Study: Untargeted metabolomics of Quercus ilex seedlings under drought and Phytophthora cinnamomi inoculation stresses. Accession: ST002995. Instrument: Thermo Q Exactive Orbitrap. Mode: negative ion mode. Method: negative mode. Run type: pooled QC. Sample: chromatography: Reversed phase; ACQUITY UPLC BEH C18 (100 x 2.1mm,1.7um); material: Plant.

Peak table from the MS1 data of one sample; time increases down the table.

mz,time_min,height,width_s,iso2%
607.2218,6.52,8.7e5,3,-
498.2272,6.53,1.2e6,3,-
80.3907,6.53,5.8e6,2,-
843.4623,6.53,7.8e5,3,-
677.4936,6.54,2.8e6,3,16
789.4803,6.54,1.4e6,4,-
561.2166,6.54,8.9e5,7,-
80.3908,6.54,7.3e6,3,-
497.2239,6.54,5.3e6,3,-
80.5035,6.54,3.2e6,2,-
181.0505,6.54,3.1e6,3,-
80.5022,6.54,2.1e6,3,-
481.1715,6.54,1.8e6,3,-
565.2109,6.54,1.4e6,3,-
859.4763,6.54,1.3e6,3,-
535.2389,6.54,9.1e5,3,-
795.4326,6.55,3.9e6,4,15
740.4923,6.55,3.4e6,5,-
475.1611,6.55,9.1e5,4,-
593.2058,6.55,8.4e5,4,-
809.4483,6.56,6.2e6,5,19
965.6540,6.56,1.8e6,2,18
328.0248,6.56,9.1e5,3,-
417.1765,6.57,1.7e6,3,-
385.1266,6.57,2.3e6,3,-
497.2029,6.57,1.2e6,3,-
633.2550,6.57,9.4e5,3,-
627.1351,6.57,7.9e5,3,-
679.2600,6.57,7.7e5,3,-
171.1026,6.57,7.7e5,4,-
309.1317,6.58,5.9e6,3,-
577.2497,6.58,1.5e6,3,-
377.1191,6.58,1.3e6,3,-
553.2869,6.58,1.1e6,3,-
481.2288,6.58,9.7e5,4,-
489.1037,6.59,8.3e6,3,5
645.2761,6.59,5.6e6,3,10
379.1971,6.59,3.0e6,3,-
347.1708,6.59,1.3e6,4,-
130.9440,6.59,4.9e6,2,-
415.1972,6.59,3.2e6,3,-
483.1854,6.59,2.7e6,3,-
469.1926,6.59,2.0e6,3,-
512.2033,6.59,1.6e6,3,-
537.1797,6.59,9.9e5,3,-
385.1865,6.60,1.6e6,3,-
453.1751,6.60,8.2e5,3,-
511.1450,6.60,1.9e6,3,-
585.2342,6.60,1.4e6,3,-
407.1711,6.60,1.1e6,3,-
487.1820,6.60,1.1e6,3,-
571.2391,6.61,6.4e6,3,7
543.2076,6.61,2.1e6,4,-
551.2706,6.62,4.2e6,3,-
387.1447,6.62,2.9e6,3,-
619.2585,6.62,1.4e6,3,-
315.1448,6.62,1.0e6,3,-
421.2806,6.62,5.9e6,3,-
435.2234,6.62,2.0e6,3,-
501.1379,6.62,1.6e6,3,-
489.2681,6.63,3.6e6,3,-
601.2498,6.63,1.8e6,4,-
565.2498,6.63,1.7e6,3,-
485.1663,6.63,1.7e6,3,-
547.2392,6.63,1.6e6,4,-
243.1236,6.63,1.3e6,3,-
503.2114,6.63,1.2e6,3,-
507.2263,6.63,7.7e5,3,-
559.2180,6.63,2.2e6,3,-
555.2451,6.63,2.0e6,3,-
557.2235,6.63,1.9e6,3,-
685.2498,6.63,1.8e6,3,-
407.1921,6.64,1.1e6,3,-
475.1805,6.64,9.4e5,3,-
623.2328,6.64,8.5e5,3,-
615.2445,6.64,2.7e6,3,-
535.2392,6.64,1.4e6,3,-
539.2342,6.64,7.9e5,3,-
511.2395,6.65,2.3e6,5,-
431.1558,6.65,1.4e6,3,-
573.2169,6.65,1.4e6,3,-
555.1329,6.65,1.1e6,3,-
112.9818,6.65,2.7e6,6,-
545.1869,6.65,1.9e6,3,-
164.9569,6.66,5.9e6,15,-
489.2321,6.66,2.4e6,3,-
575.2322,6.66,2.0e6,3,-
397.1138,6.66,7.8e5,3,-
421.2444,6.67,6.1e6,3,4
535.1607,6.67,2.4e6,3,-
232.9443,6.67,1.4e6,14,-
131.9442,6.67,8.3e5,13,-
419.2286,6.67,6.8e6,3,-
449.2028,6.67,2.6e6,6,-
487.2161,6.68,3.3e6,3,-
273.0768,6.68,3.1e6,3,-
529.1920,6.68,2.8e6,3,11
455.2134,6.68,2.7e6,3,-
461.2028,6.68,1.5e6,9,-
327.2286,6.68,1.4e6,3,-
